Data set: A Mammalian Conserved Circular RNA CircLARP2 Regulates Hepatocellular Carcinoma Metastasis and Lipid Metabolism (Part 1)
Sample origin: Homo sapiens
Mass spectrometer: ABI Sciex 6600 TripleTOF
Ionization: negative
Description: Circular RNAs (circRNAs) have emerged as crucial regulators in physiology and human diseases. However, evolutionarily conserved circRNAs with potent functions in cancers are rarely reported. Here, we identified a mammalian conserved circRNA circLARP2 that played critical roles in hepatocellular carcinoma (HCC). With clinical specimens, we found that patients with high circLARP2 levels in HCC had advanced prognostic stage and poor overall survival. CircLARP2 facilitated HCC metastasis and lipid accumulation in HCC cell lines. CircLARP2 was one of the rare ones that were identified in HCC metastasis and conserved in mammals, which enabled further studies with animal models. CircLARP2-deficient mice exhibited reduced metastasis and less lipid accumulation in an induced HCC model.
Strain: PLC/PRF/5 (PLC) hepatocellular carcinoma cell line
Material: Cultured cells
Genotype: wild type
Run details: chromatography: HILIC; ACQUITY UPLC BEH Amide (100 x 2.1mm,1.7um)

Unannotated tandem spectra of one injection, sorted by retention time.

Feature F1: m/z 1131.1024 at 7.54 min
<peaks>
565.042:1.000
1131.086:0.496
969.037:0.140
402.993:0.050
566.044:0.038
727.102:0.038
889.068:0.029
</peaks>

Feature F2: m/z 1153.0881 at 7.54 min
<peaks>
1153.072:1.000
565.048:0.427
991.035:0.136
911.073:0.135
1131.091:0.057
323.024:0.033
566.044:0.033
969.024:0.027
666.998:0.020
727.086:0.020
829.011:0.020
402.987:0.013
566.077:0.013
727.117:0.013
748.997:0.013
749.028:0.013
828.971:0.013
829.039:0.013
912.036:0.013
992.022:0.013
1131.143:0.013
1149.501:0.013
990.956:0.013
</peaks>

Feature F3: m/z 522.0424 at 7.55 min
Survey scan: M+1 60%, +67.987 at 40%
<peaks>
158.928:1.000
522.047:0.804
241.008:0.405
384.977:0.399
280.021:0.189
320.980:0.179
96.972:0.171
176.936:0.171
272.956:0.171
402.998:0.171
482.952:0.171
78.961:0.137
150.979:0.103
238.899:0.103
164.037:0.068
223.001:0.068
259.022:0.068
305.011:0.068
341.980:0.068
352.031:0.068
406.062:0.068
424.064:0.068
464.933:0.068
504.034:0.068
111.018:0.034
138.976:0.034
254.933:0.034
262.018:0.034
306.016:0.034
320.995:0.034
352.055:0.034
359.990:0.034
366.958:0.034
388.060:0.034
410.992:0.034
</peaks>

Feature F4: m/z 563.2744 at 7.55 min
<peaks>
402.996:1.000
323.024:0.827
384.985:0.576
158.925:0.428
96.969:0.365
241.019:0.305
78.960:0.260
272.958:0.260
238.890:0.208
238.999:0.208
338.986:0.208
464.945:0.208
176.945:0.156
280.021:0.156
305.021:0.156
324.023:0.156
111.021:0.104
176.934:0.104
211.003:0.104
220.979:0.104
339.004:0.104
385.978:0.104
403.995:0.104
446.934:0.104
482.965:0.104
522.024:0.104
148.962:0.052
208.985:0.052
256.900:0.052
260.954:0.052
264.023:0.052
282.042:0.052
300.052:0.052
318.934:0.052
320.969:0.052
322.018:0.052
</peaks>

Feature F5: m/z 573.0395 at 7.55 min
<peaks>
328.966:1.000
78.959:0.718
384.971:0.718
323.027:0.539
410.978:0.539
410.992:0.539
460.993:0.539
563.026:0.539
96.970:0.359
158.935:0.359
238.884:0.359
339.030:0.359
349.024:0.359
363.030:0.359
402.990:0.359
442.983:0.359
461.011:0.359
475.037:0.359
475.076:0.359
111.021:0.180
158.914:0.180
210.997:0.180
238.992:0.180
267.002:0.180
269.063:0.180
272.963:0.180
282.028:0.180
305.006:0.180
305.026:0.180
310.939:0.180
403.004:0.180
457.037:0.180
460.954:0.180
460.975:0.180
464.939:0.180
464.972:0.180
</peaks>

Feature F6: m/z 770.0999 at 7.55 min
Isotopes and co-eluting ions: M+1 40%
<peaks>
770.110:1.000
323.024:0.216
587.025:0.173
446.056:0.130
422.954:0.086
528.084:0.086
324.010:0.043
324.030:0.043
384.990:0.043
402.984:0.043
446.073:0.043
446.106:0.043
502.927:0.043
566.077:0.043
727.113:0.043
752.073:0.043
</peaks>

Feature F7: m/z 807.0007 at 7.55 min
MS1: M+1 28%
<peaks>
402.990:1.000
482.962:0.039
</peaks>

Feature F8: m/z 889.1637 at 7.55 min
<peaks>
402.996:1.000
565.038:0.181
565.118:0.039
482.955:0.034
727.090:0.024
</peaks>

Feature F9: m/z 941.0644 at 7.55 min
<peaks>
402.990:1.000
565.045:0.385
889.152:0.385
889.177:0.289
323.037:0.193
612.033:0.193
96.967:0.096
565.092:0.096
566.031:0.096
611.039:0.096
634.065:0.096
807.016:0.096
807.036:0.096
889.076:0.096
890.137:0.096
</peaks>

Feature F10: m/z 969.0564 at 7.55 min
<peaks>
565.042:1.000
402.987:0.126
969.046:0.104
806.981:0.061
566.041:0.047
</peaks>

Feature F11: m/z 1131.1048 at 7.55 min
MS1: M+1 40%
<peaks>
565.045:1.000
1131.100:0.481
969.054:0.185
727.094:0.053
566.051:0.041
402.993:0.030
889.076:0.027
</peaks>

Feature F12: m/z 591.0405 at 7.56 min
<peaks>
158.925:1.000
111.020:0.561
78.959:0.536
323.029:0.448
384.976:0.352
272.960:0.204
305.021:0.156
402.984:0.155
591.039:0.143
573.022:0.089
349.029:0.065
290.963:0.057
96.969:0.046
211.005:0.044
192.992:0.033
176.939:0.026
</peaks>
